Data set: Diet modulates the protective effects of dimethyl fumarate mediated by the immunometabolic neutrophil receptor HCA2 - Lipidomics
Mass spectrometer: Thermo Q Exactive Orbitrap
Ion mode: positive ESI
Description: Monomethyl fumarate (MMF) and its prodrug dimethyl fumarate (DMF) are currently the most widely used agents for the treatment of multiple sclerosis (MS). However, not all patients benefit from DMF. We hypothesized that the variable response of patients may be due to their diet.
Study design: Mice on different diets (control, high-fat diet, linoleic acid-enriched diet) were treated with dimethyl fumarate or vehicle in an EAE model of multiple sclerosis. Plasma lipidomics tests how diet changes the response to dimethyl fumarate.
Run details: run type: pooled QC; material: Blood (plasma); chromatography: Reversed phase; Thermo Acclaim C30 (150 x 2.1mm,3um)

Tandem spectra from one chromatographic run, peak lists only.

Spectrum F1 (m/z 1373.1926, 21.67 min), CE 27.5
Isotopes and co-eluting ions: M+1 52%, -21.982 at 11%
{134.9903:64  311.3850:76  329.2459:828  330.2488:205  528.4422:77  564.3750:96  569.3104:80  697.5936:1000  698.5966:776  723.6158:84}

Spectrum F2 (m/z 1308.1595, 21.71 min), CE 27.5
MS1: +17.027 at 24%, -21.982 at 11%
{91.9482:73  91.9541:85  108.9382:32  147.1174:40  149.1330:67  151.1380:34  152.9752:33  166.0996:39  177.1656:36  303.2301:481  329.2452:229  369.3521:90  397.3854:46  538.6522:43  659.5750:95  671.5764:1000  685.5905:71  697.5898:362  936.1155:40  959.5245:42  1122.4192:43}

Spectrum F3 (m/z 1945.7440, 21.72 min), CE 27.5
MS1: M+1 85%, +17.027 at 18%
{144.2528:79  171.0291:73  299.0627:98  303.2307:596  318.8142:89  329.2464:182  361.5710:107  369.3523:91  659.5760:114  671.5765:1000  672.5771:452  673.5904:192  685.5920:222  697.5955:372  698.5928:133  699.6058:192  963.6174:128  1099.7354:116}

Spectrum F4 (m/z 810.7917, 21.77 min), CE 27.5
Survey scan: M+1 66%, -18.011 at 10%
{59.0702:194  63.9745:221  71.0857:281  91.0741:254  91.9524:1000  184.0743:377  266.9870:241  276.0896:238  311.9861:247  401.7059:280  800.7991:316}

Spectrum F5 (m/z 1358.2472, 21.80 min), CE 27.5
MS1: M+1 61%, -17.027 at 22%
{109.9204:311  211.9447:349  299.2241:313  303.2290:737  699.6013:827  700.6062:1000  948.3387:321  982.5983:338  1023.1908:388  1309.8816:387}

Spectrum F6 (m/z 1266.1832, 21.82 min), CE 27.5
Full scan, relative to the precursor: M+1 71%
{88.8755:212  91.9504:941  91.9556:261  226.7758:228  319.1436:225  337.1525:241  369.3525:1000  370.3560:457  633.8480:266  1082.7673:330}

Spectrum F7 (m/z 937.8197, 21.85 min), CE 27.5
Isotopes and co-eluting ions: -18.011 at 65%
{91.9508:1000  364.2541:140  446.3741:151  671.5863:164  717.2941:214  937.8124:603}

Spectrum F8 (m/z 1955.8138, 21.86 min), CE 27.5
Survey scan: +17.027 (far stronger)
{134.6991:35  135.1163:78  141.8002:37  147.1167:190  148.1208:56  158.7665:39  161.1324:156  161.8117:48  162.1360:78  175.1485:118  178.1678:46  193.0221:47  194.5489:46  201.1630:51  215.1787:59  224.3413:48  243.2117:65  257.2272:76  305.2464:190  312.2903:124  369.3527:1000  370.3560:908  371.3603:340  420.5241:65  599.9306:66  673.5891:508  680.6370:435  787.8611:69}

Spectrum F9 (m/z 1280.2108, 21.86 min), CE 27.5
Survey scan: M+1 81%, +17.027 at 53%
{91.9491:292  115.0099:276  147.1174:284  337.8257:269  369.3525:1000  370.3538:582  646.8727:281  730.6234:279  888.6540:349  1190.0341:324  1232.2588:336}

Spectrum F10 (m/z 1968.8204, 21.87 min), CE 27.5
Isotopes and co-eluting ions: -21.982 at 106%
{135.1167:51  147.1169:120  149.1333:42  160.9218:31  161.1325:94  175.1486:41  178.9961:27  187.2237:37  191.9080:34  233.2257:47  243.2123:88  259.2424:53  275.0986:38  282.5773:36  320.2607:37  325.0505:42  369.3525:1000  370.3574:106  527.2433:43  592.3146:53  1081.0795:54  1195.9202:50  1594.6879:55  1719.5455:57}

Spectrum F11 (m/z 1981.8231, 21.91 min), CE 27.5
{136.1202:36  147.1173:136  148.1205:52  149.1321:48  161.1332:155  162.1361:54  175.1483:99  189.1644:44  190.1673:41  203.1805:54  215.1797:49  229.1953:36  233.2271:62  243.2115:74  244.2156:47  257.2275:37  259.2429:42  287.2742:42  305.2462:344  312.2902:141  369.3528:956  370.3558:899  371.3596:331  372.3640:37  673.5914:1000  674.5964:51  679.6284:47  680.6352:482}

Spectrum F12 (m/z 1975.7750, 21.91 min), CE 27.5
{147.1176:53  161.1328:53  175.1488:35  243.2122:21  287.2748:21  305.2461:365  306.2503:33  369.3527:436  370.3558:114  371.3616:42  673.5917:1000  674.5960:221}

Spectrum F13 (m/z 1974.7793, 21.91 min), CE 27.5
{136.1204:23  147.1168:83  148.1202:29  149.1327:49  161.1328:96  175.1483:54  176.1520:20  189.1634:40  203.1795:30  204.1826:21  215.1793:25  233.2265:42  243.2112:49  244.2147:29  247.2425:27  257.2280:39  259.2420:38  260.2453:32  305.2462:274  369.3524:688  370.3557:540  371.3588:217  372.3628:22  573.9490:21  671.5754:31  673.5915:1000  1507.7422:23}

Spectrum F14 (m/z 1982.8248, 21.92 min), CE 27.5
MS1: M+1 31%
{147.1168:57  149.1329:31  161.1326:53  175.1481:23  233.2271:23  243.2122:25  287.2748:23  305.2458:396  306.2499:35  311.2825:24  312.2892:193  369.3523:385  370.3556:117  371.3586:65  673.5916:1000  674.5947:251  679.6322:36  680.6359:492  681.6383:117}

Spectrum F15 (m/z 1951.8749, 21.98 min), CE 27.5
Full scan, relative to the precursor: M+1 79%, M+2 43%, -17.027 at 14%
{135.1173:77  147.1173:106  149.1330:46  161.1331:109  175.1487:62  189.1646:40  201.1636:20  203.1803:33  215.1804:41  217.1953:24  219.2119:23  229.1959:24  233.2271:42  243.2111:57  247.2426:27  257.2275:40  259.2431:38  273.2586:24  287.2740:36  305.2459:100  306.2493:33  369.3527:1000  370.3560:161  673.5914:181  674.5951:194  675.5986:74}

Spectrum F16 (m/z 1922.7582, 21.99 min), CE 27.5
{147.1162:27  161.1330:29  279.2299:131  305.2459:396  306.2508:30  369.3526:186  370.3556:90  371.3613:30  647.5753:268  648.5805:55  673.5916:1000  674.5962:258  688.6041:25}

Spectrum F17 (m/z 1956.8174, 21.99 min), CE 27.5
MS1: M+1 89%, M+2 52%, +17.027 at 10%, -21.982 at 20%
{135.1166:25  147.1171:53  149.1324:33  161.1324:41  243.2128:29  252.4965:22  279.2327:34  305.2458:347  306.2493:24  312.2896:315  313.2933:32  369.3532:250  370.3552:70  474.3749:22  562.0584:28  647.5771:74  673.5925:1000  674.5956:237  679.6270:44  680.6362:824  681.6385:230  779.3134:29  1531.6704:31}

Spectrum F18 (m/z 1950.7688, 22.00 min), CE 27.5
{135.1173:66  147.1172:92  149.1324:41  161.1332:90  165.1640:24  175.1492:69  179.1793:22  189.1639:36  203.1795:35  215.1796:25  217.1953:23  229.1951:25  233.2277:23  243.2111:47  247.2429:26  257.2287:23  259.2431:36  279.2306:31  287.2753:33  305.2461:443  306.2499:57  369.3527:1000  370.3568:45  647.5789:34  648.5847:21  673.5914:908  674.5956:575  675.5995:97}

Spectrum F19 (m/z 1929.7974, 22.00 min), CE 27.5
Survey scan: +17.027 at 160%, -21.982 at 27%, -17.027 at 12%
{133.1015:26  135.1169:36  147.1170:79  160.7751:26  161.1325:58  162.7726:28  175.1480:27  204.8010:30  243.2121:63  273.2604:35  279.2299:86  296.7700:34  311.2834:42  312.2893:273  369.3526:456  370.3560:354  371.3597:100  389.6803:33  647.5746:269  679.6334:104  680.6356:1000  791.7158:44  1882.6882:54}

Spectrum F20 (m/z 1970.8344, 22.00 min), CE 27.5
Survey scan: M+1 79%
{147.1169:98  149.1329:32  161.1328:73  175.1488:68  203.1794:58  209.0852:34  215.1809:43  230.8187:35  243.2110:99  258.2292:40  259.2434:36  273.2594:49  287.2743:38  312.2892:66  369.3526:1000  370.3561:98  402.9555:38  481.5106:41  680.6324:200  681.6483:68  687.6087:102  724.7535:39  953.5325:42  964.7350:45  986.3217:42  1206.2402:46  1262.9739:46  1809.1335:52}

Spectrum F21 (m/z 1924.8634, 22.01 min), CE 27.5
{135.1173:86  147.1172:96  149.1329:32  161.1329:105  175.1482:62  189.1647:33  203.1802:34  215.1811:36  229.1960:34  233.2268:38  243.2125:55  257.2281:47  259.2433:38  273.2594:22  279.2307:156  280.2354:28  287.2735:28  305.2457:455  306.2495:108  369.3526:939  370.3550:84  647.5759:263  648.5784:164  649.5793:22  673.5917:1000  674.5948:665  675.6028:149  688.6022:27}

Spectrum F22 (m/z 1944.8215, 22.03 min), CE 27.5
{135.1173:83  137.1326:20  147.1174:126  149.1327:53  161.1332:118  175.1483:50  189.1642:32  203.1799:40  215.1799:28  217.1959:21  229.1964:25  233.2274:32  243.2116:58  247.2426:23  257.2269:29  259.2430:30  273.2591:25  287.2745:51  312.2905:32  369.3528:1000  370.3559:161  680.6312:69}

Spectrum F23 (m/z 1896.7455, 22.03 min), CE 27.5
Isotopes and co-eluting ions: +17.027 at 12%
{147.1169:39  161.1327:34  162.1086:23  175.1461:24  196.3653:22  198.0648:20  279.2306:557  280.2331:64  320.2577:30  324.1423:27  369.3526:198  370.3559:57  371.3620:41  374.6553:29  412.1100:30  496.4012:32  527.1576:35  647.5758:1000  648.5811:311  688.6018:126  1222.9126:36}

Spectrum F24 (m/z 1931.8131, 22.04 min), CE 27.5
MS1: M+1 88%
{133.1013:34  135.1169:82  147.1169:89  161.1325:120  175.1483:86  179.1791:35  185.0558:36  189.1649:34  196.8592:33  215.1792:44  243.2114:95  273.2591:44  279.2291:96  297.4287:40  312.2903:350  313.2938:93  369.3530:1000  370.3556:56  383.3687:299  591.2932:46  647.5825:192  648.5820:106  680.6368:681  680.7483:77  681.6368:442  682.6443:69  811.4406:56  1579.5891:59}

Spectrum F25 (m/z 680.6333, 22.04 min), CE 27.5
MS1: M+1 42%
{71.0856:204  91.9488:586  95.9422:206  312.2893:1000  312.7610:219  407.4682:251  649.6296:255  677.6572:255  680.6312:818}

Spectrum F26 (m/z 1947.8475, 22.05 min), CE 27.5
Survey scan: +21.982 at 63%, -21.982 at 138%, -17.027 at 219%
{135.1170:143  147.1170:138  149.1328:93  151.1473:49  161.1326:146  175.1487:68  189.1639:91  203.1801:46  215.1794:53  233.2269:66  243.2110:83  259.2421:91  273.2577:46  303.2308:55  369.3530:1000  370.3554:452  371.3631:113  383.3707:130  397.3846:130  398.3888:60  546.4043:55  671.5772:188  681.6434:64  745.6524:58  766.8928:56  920.5287:63  925.7357:58  932.9104:59}

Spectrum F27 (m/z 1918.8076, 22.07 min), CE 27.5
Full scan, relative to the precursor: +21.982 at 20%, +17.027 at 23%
{135.1173:70  147.1172:95  149.1331:48  161.1331:120  175.1483:52  189.1644:41  195.7056:25  203.1807:25  204.7248:21  215.1805:38  233.2281:35  243.2117:56  257.2281:30  273.2601:26  287.2742:67  369.3527:1000  370.3570:115  388.7588:31  405.0366:32  1265.6931:40  1792.3368:43}

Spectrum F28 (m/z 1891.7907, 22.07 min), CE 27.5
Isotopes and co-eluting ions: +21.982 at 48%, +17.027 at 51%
{133.1013:39  135.1167:81  147.1166:165  152.8125:38  158.6130:42  161.1330:129  166.7319:48  175.1477:119  189.1617:42  193.1299:43  243.2113:64  251.2176:55  259.2418:84  288.7445:57  342.0158:53  346.7580:57  369.3521:1000  370.3560:189  416.9624:61  419.9571:70  476.0754:61  573.3216:66  648.6095:69  715.8371:87  887.1920:80  970.6696:69}

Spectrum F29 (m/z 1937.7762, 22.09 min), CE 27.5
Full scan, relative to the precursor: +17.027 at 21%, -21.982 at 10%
{152.4278:69  182.8945:90  279.2313:112  305.2473:365  350.5378:103  369.3517:347  370.3553:173  373.5469:114  431.7613:101  526.8549:116  647.5776:219  673.5914:1000  674.5920:242  687.6072:144  1737.4690:149  1859.9376:162}

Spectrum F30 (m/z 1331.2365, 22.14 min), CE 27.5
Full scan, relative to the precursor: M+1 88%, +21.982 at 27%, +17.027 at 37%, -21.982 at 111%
{91.9483:1000  91.9549:805  94.9899:276  133.1790:295  152.1554:272  210.0901:354  228.9641:281  296.9085:313  305.2458:349  312.2892:394  331.9293:301  369.3517:447  394.3346:351  487.3963:287  512.5743:274  656.4404:328  656.5583:307  673.5895:948  680.6362:909  1045.0184:406  1287.9575:343}

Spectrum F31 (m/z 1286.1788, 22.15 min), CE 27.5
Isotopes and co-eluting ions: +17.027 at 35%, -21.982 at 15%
{91.9536:1000  130.9346:254  279.2299:382  369.3542:300  619.9055:301  632.7800:262  661.5862:394  1173.3508:304}

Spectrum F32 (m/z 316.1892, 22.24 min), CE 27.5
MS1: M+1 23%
{50.9582:30  53.8965:27  176.0374:34  289.2151:34  316.1893:1000}

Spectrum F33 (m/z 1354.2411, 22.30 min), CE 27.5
{96.0089:396  124.9710:434  174.9434:351  289.1814:467  333.2785:982  476.9717:387  478.5172:427  522.1404:412  701.6157:711  702.6183:1000  1038.4612:447  1222.3059:455}

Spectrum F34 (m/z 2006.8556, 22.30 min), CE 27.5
{173.6526:170  198.9264:166  199.8511:173  243.4990:190  260.1008:171  279.0334:202  333.2761:579  675.6028:302  701.6232:1000  717.9394:259  783.3102:265  907.0773:278  1102.6100:278  1239.4662:277}

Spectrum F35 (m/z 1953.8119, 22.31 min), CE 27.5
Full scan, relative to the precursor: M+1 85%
{140.1774:230  195.1078:217  272.9866:297  307.2605:615  358.9001:303  586.9926:355  675.6091:1000  676.6066:404  759.3133:396  1104.1433:343  1820.9435:450}

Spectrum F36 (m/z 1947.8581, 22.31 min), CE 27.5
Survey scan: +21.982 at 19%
{147.1177:126  149.1882:104  159.9710:99  161.1324:184  175.2803:104  202.6026:107  243.2077:121  249.2507:115  295.8155:128  369.3521:1000  370.3552:241  450.2198:140  695.8829:167  1222.0994:171}

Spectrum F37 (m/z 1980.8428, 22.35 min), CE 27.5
{147.1168:38  161.1329:36  212.2588:25  218.8596:24  229.4930:36  242.6147:29  307.2614:535  308.2656:29  335.2296:37  339.8922:31  349.0985:32  353.9842:30  369.3530:226  370.3557:35  418.5587:29  488.9285:37  673.5882:46  675.6069:1000  676.6125:228  716.6341:87  1803.8950:43}

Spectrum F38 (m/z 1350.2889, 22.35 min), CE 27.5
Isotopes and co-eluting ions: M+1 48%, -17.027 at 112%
{200.5786:353  237.4801:349  244.6349:384  252.8547:362  304.7561:397  369.3523:1000}

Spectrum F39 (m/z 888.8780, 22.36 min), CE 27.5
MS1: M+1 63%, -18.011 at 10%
{69.0704:482  71.0862:304  73.0752:278  83.0859:742  91.9490:1000  97.1016:735  104.0147:301  150.9176:333  449.9845:350  538.8967:335}

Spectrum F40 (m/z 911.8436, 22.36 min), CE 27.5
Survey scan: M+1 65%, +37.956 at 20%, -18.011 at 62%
{91.9527:736  148.9315:228  182.1308:195  207.2426:210  301.3207:224  343.1117:216  911.8375:1000}

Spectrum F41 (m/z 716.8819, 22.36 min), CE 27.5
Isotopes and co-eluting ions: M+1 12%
{91.9485:547  91.9535:1000  197.7775:514  240.9671:558  278.3272:437  327.3954:460}

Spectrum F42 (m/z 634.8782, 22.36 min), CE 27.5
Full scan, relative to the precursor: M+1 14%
{50.9340:370  61.0858:330  71.0856:316  74.0963:317  91.9517:1000  110.1377:373  226.9531:463  470.1015:391  589.0653:458}

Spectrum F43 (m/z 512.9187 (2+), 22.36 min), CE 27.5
{87.7287:410  91.9500:1000  91.9549:444  106.8657:408  129.2563:581  153.0113:440  178.0556:473  196.1361:459  328.6923:487  621.8937:493}

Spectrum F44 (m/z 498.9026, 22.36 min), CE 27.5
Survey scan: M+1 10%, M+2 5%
{53.2962:233  55.9586:328  68.4548:294  74.6527:264  84.0291:289  91.9514:1000  109.3622:315  119.6394:348  147.3909:372}

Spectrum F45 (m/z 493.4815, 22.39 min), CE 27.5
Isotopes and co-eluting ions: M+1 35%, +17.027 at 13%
{75.0265:192  91.9342:113  91.9489:630  91.9552:277  93.0372:768  116.0530:235  274.1332:115  493.4826:1000}

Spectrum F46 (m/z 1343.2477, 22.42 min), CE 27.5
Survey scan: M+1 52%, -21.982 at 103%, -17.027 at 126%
{223.9380:725  233.1727:842  233.1947:793  281.3094:812  566.6484:811  746.5793:988  1142.3257:1000  1316.2023:862}

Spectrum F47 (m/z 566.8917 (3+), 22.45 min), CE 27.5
{125.2933:514  137.8788:455  194.0369:609  203.2543:607  211.4436:639  212.6698:612  226.9512:881  238.9326:620  385.2556:867  392.6631:869  561.8525:1000  638.9261:956}

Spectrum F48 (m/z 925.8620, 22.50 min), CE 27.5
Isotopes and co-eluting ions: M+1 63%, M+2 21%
{71.0857:36  85.1020:33  91.9492:95  100.1219:26  102.8731:40  153.8889:29  184.9846:30  226.9562:28  648.1245:35  925.8602:1000}

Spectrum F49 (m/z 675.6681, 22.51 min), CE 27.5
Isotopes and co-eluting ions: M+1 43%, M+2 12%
{57.0339:284  57.0703:1000  71.0858:977  85.1014:719  91.9493:522  91.9541:518  164.8471:322  267.1052:349  300.8167:348  605.1786:348}

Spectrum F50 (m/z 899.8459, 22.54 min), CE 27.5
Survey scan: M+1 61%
{71.0857:88  91.9505:212  99.9818:50  384.1934:46  553.7870:46  803.1223:50  899.8459:1000}

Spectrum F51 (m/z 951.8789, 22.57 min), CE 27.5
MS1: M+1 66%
{91.9514:611  344.0243:128  391.3440:125  411.6885:121  478.4590:114  951.8832:1000}
